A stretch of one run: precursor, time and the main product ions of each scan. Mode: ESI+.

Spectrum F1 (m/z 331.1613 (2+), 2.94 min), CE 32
ProductMz intensity
  84.0445        52
  84.0809        84
  86.0965       599
 129.1024       304
 130.0501        59
 143.1180       999
 144.1216        60
 147.0765        51
 171.1131       169
 216.1341       131
 241.0810        81
 258.1073       132
 276.1199        54
 322.1749        60
 345.1773       109
 491.2466       372
 492.2503        76

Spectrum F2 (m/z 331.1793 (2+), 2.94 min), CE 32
ProductMz intensity
  84.0445        50
  84.0808        81
  86.0965       607
 129.1024       307
 130.0502        54
 143.1181       999
 144.1213        54
 147.0766        50
 171.1128       173
 216.1354       127
 241.0825        67
 258.1077       132
 276.1200        47
 322.1736        60
 345.1788       113
 491.2465       345
 492.2491        71

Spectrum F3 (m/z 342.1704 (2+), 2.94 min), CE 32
ProductMz intensity
  84.0444       351
  84.0808       240
  86.0964       358
 102.0550       418
 110.0716        94
 129.1023       919
 130.0500       314
 140.0699       166
 143.1181       653
 148.0601       150
 150.0544        91
 156.0782        64
 167.0818       219
 169.0610        82
 171.1133       199
 185.0923       188
 195.0765       248
 198.1234       119
 213.0864       210
 216.1344       450
 231.1012        64
 240.1379        57
 241.0863        61
 296.1240       128
 324.1182       138
 342.1748       999
 368.2359        60
 385.1762        55
 386.2455        60
 404.2247        68
 491.2611        63
 497.2831        49
 513.2286       315
 515.2790       107
 661.3497       308
 662.3525        81

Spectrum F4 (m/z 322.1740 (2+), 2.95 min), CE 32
ProductMz intensity
  70.0653        79
  84.0445       303
  84.0809       155
  86.0965       999
 101.0711        50
 102.0551       140
 129.1024       209
 130.0500       203
 143.1180       313
 147.0767       116
 171.1129        66
 175.1191        62
 195.1131        58
 196.1087       134
 198.1246        70
 216.1342        44
 226.1180       110
 241.0798        48
 258.1012        41
 293.6633        41
 299.6645        78
 304.6546        66
 305.1598        54
 309.1552        41
 313.6600        68
 337.1511        60
 355.1594        44
 497.2707        51
 501.2274        92
 558.2510        55

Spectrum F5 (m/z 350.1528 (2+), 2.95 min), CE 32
ProductMz intensity
  84.0444       162
 101.0709        47
 102.0551        67
 130.0494        39
 197.5920       160
 198.0881        42
 203.5915       110
 212.5972       277
 213.0944        64
 216.5997        75
 221.6023        72
 222.5988        39
 239.1106        66
 239.6041        45
 245.1107        65
 253.1097        42
 254.1157        77
 254.6106        43
 263.1201        48
 268.1135        63
 277.1173        84
 303.6281        39
 309.6306        82
 312.6370        46
 318.6369       174
 319.1346        78
 326.6345        46
 327.6432       151
 328.1428        43
 332.6340       117
 335.1489        89
 341.1470       164
 341.6406       383
 342.1410        93
 350.1527       999
 394.1756        84

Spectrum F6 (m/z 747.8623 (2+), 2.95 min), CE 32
ProductMz intensity
 129.1022       153
 130.0508        19
 147.0762        14
 185.0931        12
 186.9487        10
 195.0786        12
 240.1346        24
 275.1702        13
 279.1437        12
 366.1761        10
 424.2220        10
 493.1503        11
 512.2430        10
 551.2894        19
 577.2947        14
 594.3396        10
 610.7932        11
 640.3199        12
 652.3005        13
 670.3049        11
 674.8195        64
 675.3343        35
 679.3505        15
 683.8411        11
 697.3734        20
 738.8599        15
 739.3542        26
 747.8653       999
 750.3851        22
 768.3807        12
 825.4244        19
 878.4676        14
 894.3835        10
 896.4380        35
 897.4503        11
1192.5778        12

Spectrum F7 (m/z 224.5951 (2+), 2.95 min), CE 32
ProductMz intensity
  84.0446       188
  91.0544        55
  95.0604        80
 107.0492       436
 110.0714       522
 111.0545        60
 119.0491       110
 121.0647       184
 130.0504        61
 136.0758       784
 137.0795        54
 164.0707        71
 165.0543       126
 170.0764       726
 170.5778       123
 176.0818       525
 182.0806        55
 184.0742        96
 193.0790       146
 204.0770       122
 207.0330        99
 208.0324       150
 209.0261        81
 210.0119        64
 219.0875       193
 221.1040       115
 222.0869        85
 227.0413       999
 228.0226       189
 229.0059       145
 233.1033        81
 250.0817        56
 267.1098        98
 279.1087       196
 319.1391        56
 385.1516        84

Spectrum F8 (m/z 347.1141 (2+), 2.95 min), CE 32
ProductMz intensity
  50.2789       106
  55.0546       118
  70.0655       113
  72.0812       792
  76.6181       110
  76.8779        93
  84.0447       766
  84.0808       708
  88.0397       302
 110.0717       532
 114.0930       132
 129.1028       828
 141.0663       188
 143.7840        90
 159.0786       339
 165.4968        98
 169.0609       100
 244.0004       134
 254.1450       112
 282.0704       172
 291.0777       587
 291.5814       109
 299.5861       122
 300.0833       999
 300.5858       219
 304.0869       143
 309.0869       107
 313.0919       221
 322.0979       159
 413.0953       130
 551.2557       150
 570.9054       104

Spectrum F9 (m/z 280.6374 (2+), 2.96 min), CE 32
ProductMz intensity
 110.0712        53
 184.0975        62
 221.0182        53
 265.0201        89
 266.9994        60
 283.0300       178
 299.0617       999

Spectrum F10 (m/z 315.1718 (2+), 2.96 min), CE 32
ProductMz intensity
  50.1192       105
  70.0649       320
  84.0439       424
  84.0803       282
  86.0958       362
 102.0549       247
 110.0714       220
 112.0880       176
 129.1015       239
 159.2768       109
 185.0994       137
 222.1137       639
 274.1575       155
 283.0470       146
 288.2029       221
 297.1613       900
 297.6658       200
 301.0613       999
 306.1633       372
 352.1715       126

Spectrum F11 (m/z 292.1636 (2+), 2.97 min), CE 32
ProductMz intensity
  70.0289       530
  74.0237       162
  84.0446        41
  84.0810       298
  86.0966       253
 110.0715       892
 129.1029       161
 130.0865       138
 141.0664        65
 142.0501       144
 147.1130       208
 156.0771       259
 157.1331        95
 159.0767       799
 166.0617       128
 178.1345        44
 187.0700       180
 223.1580        80
 234.1230       143
 234.6495       377
 235.1554       104
 251.1499       398
 252.1524        47
 266.1607       223
 269.1650        67
 283.1583       144
 283.6507       323
 284.1694       346
 292.1650       999
 304.1789        44
 322.1912        72
 379.2465        67
 397.2554       263
 398.2616        41
 455.2289        59
 468.2939       177

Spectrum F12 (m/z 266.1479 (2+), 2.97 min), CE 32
ProductMz intensity
  70.0655        86
  84.0445       754
  86.0965       494
  88.0396       117
 101.0710       106
 102.0550       289
 110.0713        73
 112.0872        62
 115.0863        46
 130.0501       981
 138.0653        64
 147.0768       328
 195.0760        62
 212.1128        80
 213.0849       109
 243.1355        48
 255.1088       999
 256.1108        84
 260.1614        60
 272.1355       802
 273.1388        76
 357.2251       164
 385.2189       259
 386.2224        46
 402.2452       127

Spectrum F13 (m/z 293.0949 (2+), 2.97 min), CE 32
ProductMz intensity
  70.0288       694
  70.0655       190
  72.0811       224
  74.0239       203
  74.0602       205
  84.0447       578
  84.0808       349
  86.0967       398
 102.0547       287
 110.0715       999
 111.0747       208
 129.1024       194
 147.1134       226
 156.0777       247
 159.0765       920
 160.0809       258
 183.0617       181
 187.0765       219
 202.9643       175
 205.5722       211
 206.0637       606
 228.5739       572
 229.0730       179
 235.1552       501
 251.1500       402
 252.1511       306
 264.9645       239
 266.1622       184
 267.1639       187
 283.6600       201
 284.0894       304
 284.1597       447
 284.5859       238
 285.1756       174
 398.2590       329
 469.2978       230

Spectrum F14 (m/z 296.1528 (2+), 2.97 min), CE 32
ProductMz intensity
  60.0447       313
  69.0701       132
  84.0445       904
  84.0809       675
  86.0966       337
  88.0395       412
 102.0552       506
 106.0501       943
 124.0395       132
 129.1024       999
 141.0661       299
 159.0766       256
 170.5687       171
 220.6292       157
 226.1029       712
 226.5978       334
 234.6164       133
 235.1098       172
 270.7697       275
 271.1014       165
 276.7744       148
 281.0498       175
 283.6156       352
 284.1068       555
 292.6212       458
 299.0610       732
 339.1317       271
 339.6294       279
 340.1253       133
 348.1386       291
 350.1356       363
 372.1886       139
 405.6491       249
 406.1483       143
 414.6596       151
 468.2446       200

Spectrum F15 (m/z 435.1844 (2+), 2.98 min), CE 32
ProductMz intensity
  72.0808        35
  84.0445        79
  84.0808        86
  88.0391        25
  96.0448        32
 101.0714        23
 102.0550       115
 124.0395        61
 129.1024       130
 134.0451        55
 141.0659       205
 151.0845        29
 156.0271        27
 159.0765       245
 187.0715       145
 217.0640        58
 239.1505        32
 240.1344        38
 262.1415        30
 275.0523        21
 279.1432        50
 324.0799        32
 324.1644        57
 325.1514        24
 342.1509        23
 373.1758        22
 377.6700        54
 412.1813        26
 426.1774        29
 426.6713        47
 435.1835       999
 550.2592        59
 568.2687        61
 608.2305        21
 683.2968        80
 847.3842        24

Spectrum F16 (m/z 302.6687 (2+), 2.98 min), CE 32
ProductMz intensity
  72.0807        58
  84.0444       246
  84.0805        63
  86.0965       138
  88.0394        75
  96.0442        50
 102.0550       290
 124.0394       131
 129.1028        91
 141.0659       558
 159.0765       915
 160.0788        62
 181.0606        79
 187.0715       999
 188.0746        88
 199.0723        50
 227.0662       217
 245.0763        89
 284.0912        80
 491.2484        40

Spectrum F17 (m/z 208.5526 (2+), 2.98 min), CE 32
ProductMz intensity
  55.9349        57
  72.9371       116
  84.0444        88
  89.7938        46
  90.9477        89
 102.9477        69
 104.9631        66
 106.0648        62
 116.6840        42
 117.9331        47
 118.9403        42
 132.9961        49
 135.9467        64
 137.0458       999
 144.9574        93
 149.0594        56
 149.9606        51
 157.9657       109
 158.9751        43
 161.9605        46
 162.0912        54
 162.9673        70
 164.0560       147
 175.9759        71
 176.9824        87
 180.0495        65
 191.0574        61
 227.0206       202
 229.0013       208

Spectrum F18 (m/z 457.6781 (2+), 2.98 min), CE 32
ProductMz intensity
  72.0808       999
 110.0713       254
 159.0761        55
 164.0820        42
 169.0969        65
 187.0716        40
 187.1086        71
 215.1024       142
 253.0927       118
 399.1618        64
 457.6802        54
 699.2670        73
 814.2991        98
 815.2927        59

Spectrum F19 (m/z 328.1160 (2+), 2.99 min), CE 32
ProductMz intensity
  60.8248       139
  70.0656       133
  84.0444       290
  84.0807       496
  88.0389       149
  98.9854       176
 110.0712       543
 167.1188       172
 238.1641       208
 262.1679       336
 266.1037       163
 292.1741       286
 310.1835       999
 314.8204       190
 463.5624       168

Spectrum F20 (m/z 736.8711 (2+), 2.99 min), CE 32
ProductMz intensity
 126.4124        61
 127.9153        68
 129.1026       317
 138.0551       234
 160.6939        65
 168.0631       127
 204.0827        70
 240.1348        79
 337.1366        77
 409.1422        82
 599.7739        73
 663.8417       109
 736.8741       999
1398.3359        86

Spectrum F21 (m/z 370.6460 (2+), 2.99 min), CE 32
ProductMz intensity
  84.0445       999
 101.0709       171
 102.0552       102
 106.0504        41
 110.0715       567
 129.0650       105
 167.0814       140
 176.0811        41
 195.0767       251
 213.0866       198
 221.1032       119
 225.0981       112
 240.0984        59
 241.0825       252
 242.0927        76
 243.1088       168
 249.0979       108
 250.6097        57
 267.1077        87
 336.1302        46
 344.1229       142
 353.1280       119
 354.1423        88
 369.1401        43
 372.1506        77
 378.1423        69
 465.1681        92
 482.1981        60
 483.1849       183
 500.2141        45

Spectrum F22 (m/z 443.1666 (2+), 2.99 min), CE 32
ProductMz intensity
  84.0444        69
  84.0808       103
 102.0550        76
 110.0711        25
 124.0393        31
 125.0709        37
 129.1031        40
 141.0659        83
 159.0763        60
 170.5686        28
 187.0704        23
 226.1021       143
 226.5958        62
 275.1031        26
 283.6147        83
 284.1110        51
 292.6199        52
 312.6011        23
 321.1157        52
 321.6108        23
 339.1315        39
 350.1348        64
 350.6285        25
 359.1272        38
 359.6296        26
 367.6408        50
 368.1374        43
 376.6481       404
 377.1464       160
 385.6545       148
 386.1552        50
 425.1563        45
 425.6511        39
 434.1630       143
 434.6612        69
 443.1667       999

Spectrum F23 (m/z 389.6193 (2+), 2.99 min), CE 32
ProductMz intensity
  56.0497        75
  72.0810       134
  74.0603       130
  84.0445       538
  84.0807       241
  88.0399        78
 101.0709        68
 102.0553        92
 106.0497       111
 110.0715       938
 116.0706        73
 129.1023       533
 161.0923       130
 181.0607        74
 189.0867       100
 221.1024       130
 239.1519       163
 240.1353       167
 251.0342        97
 269.0437        83
 279.0293        75
 323.1013       416
 323.5993        84
 337.0967       497
 337.5945       144
 346.1032       512
 346.6049       134
 372.1905       181
 373.1707       190
 374.6145       274
 380.6145       231
 381.1139       130
 389.6181       999
 407.0874       170
 490.2601        97
 589.3282        71

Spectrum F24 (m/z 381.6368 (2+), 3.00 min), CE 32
ProductMz intensity
  84.0443       154
  84.0809        79
  86.0966       358
 101.0711       182
 110.0715       999
 129.1022       186
 156.0768        46
 213.0881        63
 221.1038       117
 225.0987       140
 240.0969        46
 241.0794       146
 243.1091       286
 249.0986        80
 258.1082        62
 267.1090        62
 338.1181        57
 354.1421        53
 369.1411        96
 381.6358       577
 607.2421        48
 635.2216        59
 650.2537        59
 740.2828       280
 741.2774        52

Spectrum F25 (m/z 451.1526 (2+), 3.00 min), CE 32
ProductMz intensity
  72.0810       106
  84.0445       232
  84.0808       503
  88.0394        68
 102.0547       223
 124.0394       137
 125.0709        70
 129.1021       292
 134.0445        92
 141.0661       367
 159.0766       442
 187.0706       226
 199.1079        81
 262.1417        88
 282.5950        67
 294.0533        69
 311.0778        95
 312.0653        77
 313.1252        71
 358.1169       129
 367.1147        85
 375.6290       125
 376.1266        95
 384.6319       407
 385.1328       186
 393.6375       132
 419.6527        65
 424.1388        91
 424.6317       117
 428.6518        77
 433.1481       150
 433.6367       117
 436.0933       125
 442.1449       340
 442.6457       199
 451.1530       999

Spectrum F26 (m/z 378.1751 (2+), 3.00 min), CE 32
ProductMz intensity
  70.0290        87
  70.0654       999
  72.0811        44
  84.0446       118
  84.0809        71
  87.0555       139
  88.0395        89
  96.0447        75
  98.0242       110
 110.0717       110
 112.0870        97
 113.0713       251
 114.0548        54
 116.0707       600
 129.1026        99
 136.0772        72
 141.0658       147
 195.0762        43
 196.0637        81
 255.1093       128
 291.1145        49
 312.6263        88
 318.6204        42
 321.1381        52
 337.1497        50
 339.6300        51
 348.1418       158
 348.6472        56
 369.1573        43
 373.1809        43
 378.1705        95
 386.2132        86
 466.1775        54
 501.2466       119
 581.2089        91
 624.2477        44

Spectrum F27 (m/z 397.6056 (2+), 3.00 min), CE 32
ProductMz intensity
  60.0451       131
  84.0445       996
 101.0712       157
 102.0548       204
 106.0499       299
 110.0715       681
 129.0666       135
 129.1029       100
 136.0509       102
 164.0472       137
 182.0019       105
 195.0777       166
 207.0902       115
 213.0886       145
 221.1042       262
 241.0832       147
 249.0990       190
 275.0228       258
 285.0184       161
 293.0358       147
 294.0182       127
 312.0289       179
 313.5689       145
 321.0290       107
 322.0786       108
 322.5707       286
 331.0875       999
 331.5884       301
 345.0837       412
 345.5859       175
 354.0822       193
 386.0584        98
 388.5988       198
 389.0984       120
 397.6115       164
 423.0618       175

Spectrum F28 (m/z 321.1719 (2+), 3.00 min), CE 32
ProductMz intensity
  70.0650       270
  72.0812       103
  74.0602       191
  84.0441       222
  84.0809       192
  85.0279       181
  86.0963       250
  88.0394       252
 102.0548       199
 110.0709       614
 112.0873       126
 120.0655       291
 129.1027       112
 201.1228       305
 247.6441       219
 257.1284       108
 263.6555       145
 312.1644       242
 321.1728       999
 335.1636       119
 385.2214        97
 413.2211       133
 501.1004       101

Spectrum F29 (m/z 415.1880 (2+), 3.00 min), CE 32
ProductMz intensity
  72.0809       328
  84.0445       328
  84.0808       433
  88.0399       102
  96.0443        57
 101.0709       157
 102.0551       207
 124.0390        99
 129.1025       999
 134.0446       194
 141.0660       322
 159.0765       413
 187.0717       269
 222.1229        61
 226.1197       120
 227.0654        65
 239.1511       136
 240.1345       282
 262.1398       261
 284.0878       102
 324.0834        50
 337.1488       174
 355.1605       108
 372.1876       103
 373.1727       213
 390.1978        89
 394.1710        54
 397.6707        51
 406.1820       182
 406.6780       220
 412.1820       105
 415.1862       341
 440.1788        47
 529.2623        56
 643.3013        86
 644.2980        76

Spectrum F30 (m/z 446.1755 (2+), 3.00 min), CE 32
ProductMz intensity
  70.0293        36
  72.0806        40
  84.0441        95
  84.0809       195
  86.0969        57
  88.0394        50
 102.0547        53
 110.0714       205
 129.1024       109
 133.0610        38
 159.0768        39
 200.1386        78
 279.1468        37
 324.0868        39
 324.1649       122
 325.1513        64
 376.1515        36
 379.1397        37
 379.6530        81
 388.6613        88
 409.1590        54
 410.1312        40
 418.1560        88
 418.6578        48
 419.1338        52
 427.1704        46
 435.2296       117
 436.1692       122
 436.6693        44
 441.9696        41
 446.1743       999
 556.2686       102
 568.2703        72
 736.3351        49
 869.3508       213
 870.3506        35

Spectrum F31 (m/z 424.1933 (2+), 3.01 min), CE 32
ProductMz intensity
  72.0813       271
  84.0449       213
  84.0812       214
  96.0443        96
 101.0711       156
 102.0553       339
 124.0398       180
 129.1024       649
 134.0451       137
 141.0661       728
 159.0768       999
 170.0437        67
 173.0563        57
 187.0712       706
 222.1229        50
 226.1180        56
 239.1495       188
 240.1349       310
 244.1277        54
 257.1622        71
 262.1412       298
 263.1467        46
 272.1259       115
 284.0861        46
 302.0972       102
 372.1877       120
 373.1726       182
 390.1965       132
 415.1891        77
 489.2635        66
 546.2923       127
 661.3154       349
 662.3180        92
 791.9600        48

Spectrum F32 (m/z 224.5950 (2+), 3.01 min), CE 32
ProductMz intensity
 136.0750        46
 207.0327       174
 208.0336       266
 209.0320       124
 210.0129        93
 211.0060        45
 227.0417       999
 228.0220       165
 229.0027       137

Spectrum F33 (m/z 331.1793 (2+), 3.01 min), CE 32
ProductMz intensity
  70.0654        49
  72.0810       165
  84.0445       171
  84.0808       115
  86.0965       625
  88.0391        46
 102.0553        99
 129.1024       442
 130.0502        73
 143.1181       999
 144.1222        62
 147.0766        46
 171.1135       168
 171.1497        49
 183.1128        89
 216.1351       112
 226.1195        45
 240.1372        58
 241.0836        65
 258.1041       132
 276.1190        53
 322.1748        56
 327.1707        42
 345.1760       100
 373.1742        54
 491.2461       331
 492.2457        49

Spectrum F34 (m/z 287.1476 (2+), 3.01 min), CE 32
ProductMz intensity
  60.0447       380
  70.0653        50
  84.0445       522
  84.0809       271
  86.0965       534
  88.0391        96
 106.0501       999
 129.1023       950
 130.1060        64
 181.0620        58
 198.1264       101
 226.1189       185
 244.1299       126
 337.1493       122
 355.1595       193
 356.1649        45
 440.2506       148
 450.2351        65
 462.2498        42
 468.2465       191
 469.2504        44

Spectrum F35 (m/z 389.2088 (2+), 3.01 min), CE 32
ProductMz intensity
  56.0500       182
  60.0446       104
  72.0810       215
  74.0603       242
  84.0445       999
  84.0808       399
  88.0394       201
 101.0709       167
 102.0551        68
 104.0524       144
 106.0497       184
 110.0716       678
 116.0709        73
 129.0666        74
 129.1020       427
 139.0505        71
 143.0820        76
 159.1125        71
 161.0921       230
 167.0924       131
 171.0770        74
 181.0608       254
 189.0874       230
 195.0867       118
 199.0702        87
 226.1190        71
 227.0664       111
 258.1398        81
 323.0994        86
 337.0979       130
 346.1032        96
 374.6079        87
 436.5289       158
 436.8602       103
 490.2692       200
 589.3250       130

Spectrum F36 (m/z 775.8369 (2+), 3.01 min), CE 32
ProductMz intensity
 110.0715       186
 129.1026       116
 138.0550        20
 167.0923        21
 195.0878        53
 209.0935        18
 221.1035        15
 225.1059        14
 226.1205        22
 227.0658        26
 243.1474        13
 244.0945        15
 314.1327        24
 337.1468        14
 355.1295        29
 534.2557        19
 593.2346        32
 621.2131        42
 657.7970        63
 658.3004        18
 662.8109        19
 678.2576        28
 685.3157        22
 714.3063        45
 714.8050        27
 723.3143        82
 723.8063        40
 766.8286        34
 767.3230        42
 767.8306        17
 775.8394       999
 787.3334        18
 807.3837        16
 815.3132        28
 943.4223        18
1186.4790        13

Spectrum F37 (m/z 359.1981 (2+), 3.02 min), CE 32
ProductMz intensity
  60.0558        19
  70.0654        94
  71.0490        24
  84.0444        73
  86.0966       126
  98.0600        43
  99.0437        21
 102.0551        49
 112.0873        46
 115.0865        28
 116.0707        33
 117.0543        30
 159.0769        20
 175.1192        47
 209.0929        28
 238.1283        31
 248.6465        25
 256.1289        20
 275.6403        32
 284.6456        72
 285.1436        28
 288.2038        29
 293.6510       200
 294.1470        53
 294.6772        44
 302.6564       276
 303.1573        70
 320.6696        27
 341.1876       117
 341.6901        39
 350.1931       444
 350.6926       163
 359.1985       999
 412.1874        23

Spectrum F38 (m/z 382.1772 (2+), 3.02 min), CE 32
ProductMz intensity
  84.0446        91
  84.0809       139
  86.0965       999
 101.0711        44
 102.0545        57
 110.0712       210
 129.1023       433
 185.0553        44
 229.1194        61
 240.1348        78
 242.0772        55
 262.1418       116
 535.2371        82
 650.2633       145

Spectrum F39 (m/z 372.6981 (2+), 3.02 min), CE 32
ProductMz intensity
  72.0808        40
  84.0440        55
  84.0809       375
 110.0720        59
 129.1024       999
 187.1079        73
 198.1227        40
 204.1353        67
 216.1349        93
 222.1230        78
 240.1336       158
 291.1658        90
 355.1617        95
 364.1878        51
 372.6983       678
 505.2638        67

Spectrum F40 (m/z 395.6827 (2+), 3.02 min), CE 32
ProductMz intensity
  70.0286        49
  72.0810       523
  84.0445       485
  84.0809       363
  88.0390       120
 101.0707       141
 102.0552       187
 110.0714       180
 129.1023       999
 130.1066        82
 134.0450       140
 149.2929        41
 156.0818        44
 157.0965        47
 181.0598       181
 199.0694       101
 222.1234        67
 226.1190        92
 227.0660       234
 239.1506       232
 240.1329       321
 245.1220        48
 262.1390       348
 263.1436        60
 284.0883        52
 331.1627        56
 337.1496       312
 355.1604       426
 356.1666        47
 372.1862       153
 373.1734       387
 383.1548        76
 390.1961       160
 546.2938        76

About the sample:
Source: Homo sapiens
Acquired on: Thermo Q Exactive HF-X Orbitrap
Sample: material: seminal plasma; birth outcome: Live birth; clinical group: low semen quality; chromatography: Reversed phase; Acquity UPLC HSS T3 C18 (100 x 2.1mm, 1.8um); seminal quality: LSQ
Title: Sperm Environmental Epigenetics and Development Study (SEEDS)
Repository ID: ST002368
